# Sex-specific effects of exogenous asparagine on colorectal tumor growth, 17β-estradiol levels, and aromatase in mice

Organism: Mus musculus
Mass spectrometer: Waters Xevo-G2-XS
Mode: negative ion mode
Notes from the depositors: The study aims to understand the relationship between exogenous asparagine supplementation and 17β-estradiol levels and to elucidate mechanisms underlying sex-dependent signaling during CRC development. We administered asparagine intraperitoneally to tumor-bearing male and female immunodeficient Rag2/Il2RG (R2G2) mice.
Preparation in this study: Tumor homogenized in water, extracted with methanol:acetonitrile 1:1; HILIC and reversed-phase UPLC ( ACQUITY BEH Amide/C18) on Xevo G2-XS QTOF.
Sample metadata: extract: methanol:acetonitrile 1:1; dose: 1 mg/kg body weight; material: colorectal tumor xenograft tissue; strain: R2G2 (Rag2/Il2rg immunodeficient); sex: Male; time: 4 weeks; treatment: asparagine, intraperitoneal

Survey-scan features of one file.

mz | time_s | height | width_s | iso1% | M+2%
112.050 | 333 | 1.7e3 | 4 | - | -
545.250 | 333 | 1.5e3 | 3 | 25 | -
698.301 | 333 | 1.4e3 | 3 | 28 | -
261.131 | 333 | 1.2e3 | 3 | - | -
365.115 | 333 | 2.7e3 | 4 | 18 | -
261.128 | 333 | 1.4e3 | 2 | - | -
258.004 | 335 | 1.3e3 | 9 | - | -
255.232 | 337 | 1.2e3 | 9 | - | -
384.095 | 338 | 1.5e3 | 4 | 22 | -
306.075 | 338 | 1.3e3 | 6 | - | -
146.080 | 338 | 2.1e3 | 4 | - | -
271.101 | 339 | 1.1e3 | 4 | - | -
118.049 | 340 | 4.8e3 | 19 | 8 | -
200.051 | 340 | 1.2e3 | 6 | - | -
217.002 | 340 | 1.1e3 | 6 | 20 | -
651.309 | 342 | 1.2e3 | 4 | 38 | 14
903.467 | 342 | 1.1e3 | 3 | 73 | -
195.049 | 346 | 1.8e3 | 10 | - | -
305.043 | 347 | 3.5e3 | 11 | - | -
165.038 | 347 | 4.4e3 | 9 | - | -
216.050 | 350 | 2.0e3 | 2 | - | -
173.081 | 351 | 1.5e3 | 4 | - | -
357.085 | 351 | 1.3e3 | 5 | - | -
172.059 | 352 | 1.1e3 | 10 | - | -
216.047 | 352 | 1.8e3 | 5 | - | -
376.079 | 353 | 1.1e3 | 8 | - | -
265.080 | 356 | 1.2e3 | 3 | - | -
248.971 | 357 | 2.9e3 | 2 | - | -
255.229 | 357 | 1.1e3 | 6 | - | -
167.042 | 359 | 2.6e3 | 7 | 9 | -
227.061 | 359 | 1.4e3 | 6 | - | -
743.403 | 359 | 3.9e3 | 4 | 35 | -
128.034 | 359 | 3.4e3 | 7 | - | -
185.053 | 359 | 2.0e3 | 3 | - | -
313.110 | 360 | 5.7e3 | 5 | 16 | -
109.039 | 360 | 1.6e3 | 6 | - | -
161.044 | 363 | 6.3e3 | 3 | 9 | -
101.023 | 363 | 2.0e3 | 4 | - | -
272.083 | 363 | 1.5e3 | 4 | - | -
104.033 | 364 | 1.8e3 | 9 | - | -
308.099 | 364 | 1.1e3 | 4 | - | -
221.063 | 370 | 1.1e3 | 3 | - | -
487.177 | 370 | 1.8e3 | 4 | 27 | -
242.077 | 370 | 9.5e3 | 4 | 13 | -
316.114 | 370 | 3.5e3 | 4 | 14 | -
171.004 | 371 | 1.5e3 | 4 | - | -
302.098 | 371 | 1.4e3 | 4 | - | -
383.111 | 371 | 1.2e3 | 8 | - | -
586.091 | 373 | 1.4e3 | 4 | 29 | -
298.112 | 373 | 1.2e3 | 6 | - | -
284.098 | 373 | 1.8e3 | 4 | - | -
325.123 | 374 | 2.0e3 | 5 | 12 | -
173.091 | 374 | 1.8e3 | 4 | - | -
359.117 | 374 | 1.4e3 | 3 | - | -
225.060 | 375 | 1.3e3 | 3 | - | -
161.043 | 375 | 6.6e3 | 6 | 8 | -
239.076 | 375 | 6.3e3 | 5 | - | -
341.107 | 376 | 4.3e3 | 11 | 16 | 5
131.081 | 376 | 2.9e3 | 6 | - | -
174.086 | 376 | 1.2e3 | 8 | - | -
446.149 | 376 | 1.1e3 | 6 | - | -
255.229 | 376 | 1.1e3 | 3 | - | -
487.174 | 377 | 2.5e3 | 12 | 20 | -
221.063 | 377 | 1.9e3 | 6 | 12 | -
316.530 | 378 | 6.2e3 | 3 | 21 | -
522.040 | 378 | 4.3e3 | 4 | 21 | 6
656.051 | 378 | 3.2e3 | 4 | 30 | -
117.018 | 379 | 3.1e3 | 7 | - | -
248.971 | 381 | 2.5e3 | 5 | - | -
248.974 | 382 | 2.4e3 | 2 | - | -
200.054 | 382 | 1.5e3 | 4 | - | -
170.044 | 384 | 4.7e3 | 4 | 9 | -
144.064 | 384 | 1.7e3 | 4 | - | -
611.043 | 384 | 1.8e3 | 4 | 23 | -
400.076 | 385 | 1.3e3 | 6 | 25 | -
379.096 | 385 | 2.2e3 | 5 | - | -
324.090 | 386 | 1.1e3 | 5 | - | -
147.028 | 387 | 2.4e3 | 2 | - | -
129.018 | 388 | 2.4e3 | 2 | - | -
114.018 | 389 | 9.6e3 | 5 | - | -
156.028 | 389 | 6.7e3 | 5 | 10 | -
112.038 | 389 | 1.1e3 | 4 | - | -
88.039 | 389 | 3.5e3 | 5 | 7 | -
315.076 | 390 | 7.9e3 | 4 | 14 | 3
168.026 | 390 | 5.0e3 | 6 | 8 | -
343.073 | 390 | 2.0e3 | 4 | 15 | -
102.054 | 390 | 1.0e4 | 6 | 5 | -
315.079 | 390 | 8.5e3 | 4 | 13 | 3
337.061 | 390 | 4.7e3 | 7 | - | -
387.037 | 390 | 1.2e3 | 4 | - | -
359.044 | 391 | 4.3e3 | 8 | 15 | -
375.016 | 392 | 1.4e3 | 8 | 22 | -
784.145 | 392 | 2.3e3 | 4 | - | -
353.033 | 392 | 1.3e3 | 7 | - | -
293.097 | 393 | 1.7e3 | 7 | - | -
528.077 | 393 | 1.5e3 | 7 | - | -
633.084 | 396 | 9.8e3 | 4 | 23 | 6
301.062 | 396 | 1.8e3 | 7 | - | -
522.040 | 396 | 1.1e3 | 2 | 24 | -
316.038 | 396 | 3.5e3 | 4 | 31 | -
